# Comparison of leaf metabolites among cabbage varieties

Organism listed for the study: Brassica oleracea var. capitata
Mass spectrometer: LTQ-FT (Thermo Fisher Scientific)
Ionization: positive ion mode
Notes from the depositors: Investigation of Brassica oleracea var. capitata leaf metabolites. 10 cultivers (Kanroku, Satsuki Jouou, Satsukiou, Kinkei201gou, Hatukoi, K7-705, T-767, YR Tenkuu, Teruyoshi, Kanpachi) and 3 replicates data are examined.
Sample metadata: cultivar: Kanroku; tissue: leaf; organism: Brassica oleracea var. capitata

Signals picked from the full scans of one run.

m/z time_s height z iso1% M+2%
308.000 1608 1.7e4 - - -
249.206 1608 1.5e4 - - -
382.029 1611 2.2e4 - - -
1104.704 1611 8.2e3 - - -
1121.730 1613 1.7e4 - - -
142.098 1613 1.3e4 - - -
377.046 1613 7.9e3 - - -
726.326 1615 6.7e3 - - -
336.107 1616 1.4e4 - - -
541.280 1616 1.3e4 - - -
379.044 1616 7.4e3 - - -
142.097 1618 1.2e4 - - -
239.212 1618 9.1e3 - - -
811.904 1620 2.3e4 - - -
1123.720 1620 9.8e3 - - -
198.185 1620 8.6e3 - - -
381.027 1620 7.1e3 - - -
609.234 1622 9.0e3 - - -
143.118 1622 8.6e3 - - -
378.017 1625 9.3e3 - - -
381.035 1627 3.0e4 - - -
611.264 1627 7.6e3 - - -
382.029 1630 2.8e4 - - -
1119.765 1630 8.2e3 - - -
378.039 1632 4.7e4 - - -
811.440 1634 8.4e3 - - -
266.232 1636 5.0e4 - - -
224.185 1636 2.3e4 - - -
249.206 1640 2.1e4 - - -
540.927 1642 8.5e3 - - -
379.043 1642 7.3e3 - - -
381.035 1644 3.1e4 - - -
142.097 1644 1.2e4 - - -
818.394 1646 7.5e3 - - -
1101.735 1648 8.8e3 - - -
377.047 1648 7.0e3 - - -
224.185 1649 2.1e4 - - -
541.281 1649 1.7e4 - - -
833.518 1649 7.2e3 - - -
199.029 1656 1.5e4 - - -
1141.658 1656 1.1e4 - - -
540.622 1656 6.2e3 - - -
308.000 1658 1.4e4 - - -
811.878 1659 1.1e4 - - -
239.212 1659 8.4e3 - - -
249.206 1661 1.9e4 - - -
610.273 1661 1.8e4 - - -
812.419 1661 1.5e4 - - -
835.534 1661 7.9e3 - - -
382.029 1666 2.1e4 - - -
224.185 1666 1.8e4 - - -
142.097 1666 1.0e4 - - -
198.185 1668 1.0e4 - - -
1124.602 1668 7.1e3 - - -
541.280 1669 2.4e4 - - -
308.000 1669 1.5e4 - - -
810.955 1669 1.1e4 - - -
223.510 1669 8.2e3 - - -
610.260 1671 2.7e4 - - -
382.029 1671 2.4e4 - - -
833.518 1673 9.0e3 - - -
540.604 1673 6.6e3 - - -
495.108 1673 6.5e3 - - -
1123.718 1673 6.2e3 - - -
266.232 1675 4.5e4 - - -
249.206 1675 1.8e4 - - -
235.173 1680 8.1e3 - - -
142.097 1681 1.1e4 - - -
610.305 1681 9.3e3 - - -
308.000 1683 1.5e4 - - -
541.281 1685 2.5e4 - - -
223.507 1685 9.4e3 - - -
199.029 1689 1.3e4 - - -
470.356 1693 2.7e4 - - -
224.185 1693 1.5e4 - - -
382.029 1695 2.5e4 - - -
223.511 1695 9.8e3 - - -
469.347 1695 7.6e3 - - -
540.622 1695 7.2e3 - - -
1495.781 1697 1.7e4 - - -
612.288 1697 1.1e4 - - -
611.264 1697 8.1e3 - - -
324.206 1698 8.9e3 - - -
657.263 1698 7.5e3 - - -
378.017 1698 7.4e3 - - -
812.417 1702 1.2e4 - - -
1123.719 1702 8.6e3 - - -
308.000 1704 2.0e4 - - -
142.097 1704 1.2e4 - - -
235.186 1707 7.2e3 - - -
224.185 1708 1.3e4 - - -
391.284 1708 7.8e3 - - -
266.232 1712 5.1e4 - - -
834.908 1712 9.7e3 - - -
726.359 1714 4.5e4 1 50 -
223.510 1716 1.0e4 - - -
470.356 1718 2.8e4 - - -
249.206 1718 1.8e4 - - -
1104.704 1720 1.3e4 - - -
380.028 1722 3.0e4 - - -
1147.757 1722 1.0e4 - - -
324.207 1726 8.8e3 - - -
249.206 1728 1.5e4 - - -
935.320 1728 1.2e4 - - -
199.029 1730 1.3e4 - - -
469.347 1730 8.1e3 - - -
470.342 1734 8.0e3 - - -
541.281 1736 3.0e4 - - -
198.185 1736 1.3e4 - - -
540.928 1736 7.2e3 - - -
241.074 1738 1.7e4 - - -
142.097 1738 1.1e4 - - -
382.029 1740 2.4e4 - - -
224.185 1740 1.6e4 - - -
540.604 1742 1.4e4 - - -
834.406 1743 9.5e3 - - -
249.206 1745 1.8e4 - - -
835.534 1745 9.3e3 - - -
610.273 1748 1.9e4 - - -
142.097 1748 1.2e4 - - -
223.512 1748 1.1e4 - - -
381.035 1750 2.8e4 - - -
493.116 1750 2.1e4 - - -
308.000 1754 1.4e4 - - -
811.902 1756 1.6e4 - - -
241.074 1756 1.1e4 - - -
379.043 1756 9.3e3 - - -
469.347 1758 7.9e3 - - -
223.515 1758 7.8e3 - - -
608.267 1759 9.5e3 - - -
812.419 1762 1.4e4 - - -
1104.703 1762 1.0e4 - - -
249.206 1766 1.7e4 - - -
199.029 1766 9.2e3 - - -
381.035 1768 3.3e4 - - -
1147.756 1768 9.9e3 - - -
376.020 1768 6.8e3 - - -
224.185 1772 1.6e4 - - -
540.939 1772 9.1e3 - - -
811.439 1772 8.2e3 - - -
308.000 1773 1.6e4 - - -
640.286 1773 7.9e3 - - -
819.416 1776 8.5e3 - - -
382.029 1778 2.5e4 - - -
811.400 1780 2.9e4 - - -
266.232 1782 5.2e4 - - -
610.211 1782 1.9e4 - - -
309.997 1782 1.4e4 - - -
224.183 1782 6.1e3 - - -
810.874 1784 4.6e4 - - -
843.453 1784 1.5e4 - - -
611.277 1784 1.1e4 - - -
540.928 1784 1.1e4 - - -
378.016 1784 6.2e3 - - -
142.097 1787 1.1e4 - - -
1101.735 1787 9.5e3 - - -
381.035 1790 3.3e4 - - -
235.173 1790 8.6e3 - - -
224.185 1792 1.9e4 - - -
378.017 1792 1.0e4 - - -
1119.767 1792 8.8e3 - - -
726.345 1792 6.9e3 - - -
391.284 1794 7.8e3 - - -
249.206 1795 2.2e4 - - -
1104.703 1797 1.4e4 - - -
608.267 1797 7.5e3 - - -
1141.658 1799 1.3e4 - - -
241.074 1799 1.2e4 - - -
818.396 1801 1.1e4 - - -
834.908 1801 1.0e4 - - -
381.035 1804 3.6e4 - - -
495.114 1804 2.3e4 - - -
835.533 1804 1.2e4 - - -
612.289 1806 1.0e4 - - -
810.954 1806 8.1e3 - - -
1495.772 1808 1.7e4 - - -
629.260 1809 2.7e4 - - -
1101.736 1811 1.2e4 - - -
308.000 1815 1.5e4 - - -
540.938 1815 8.8e3 - - -
611.264 1818 8.1e3 - - -
382.029 1820 3.0e4 - - -
249.206 1820 1.6e4 - - -
1123.718 1820 6.8e3 - - -
469.360 1824 6.8e3 - - -
223.519 1825 1.0e4 - - -
309.997 1827 1.7e4 - - -
811.903 1827 1.3e4 - - -
812.418 1827 1.3e4 - - -
1121.731 1829 2.1e4 - - -
381.035 1832 3.2e4 - - -
1146.752 1832 1.1e4 - - -
378.039 1834 5.1e4 - - -
199.029 1834 9.9e3 - - -
612.289 1834 9.0e3 - - -
470.356 1836 2.8e4 - - -
249.206 1836 1.5e4 - - -
198.185 1836 1.0e4 - - -
382.029 1837 2.5e4 - - -
1126.684 1837 9.3e3 - - -
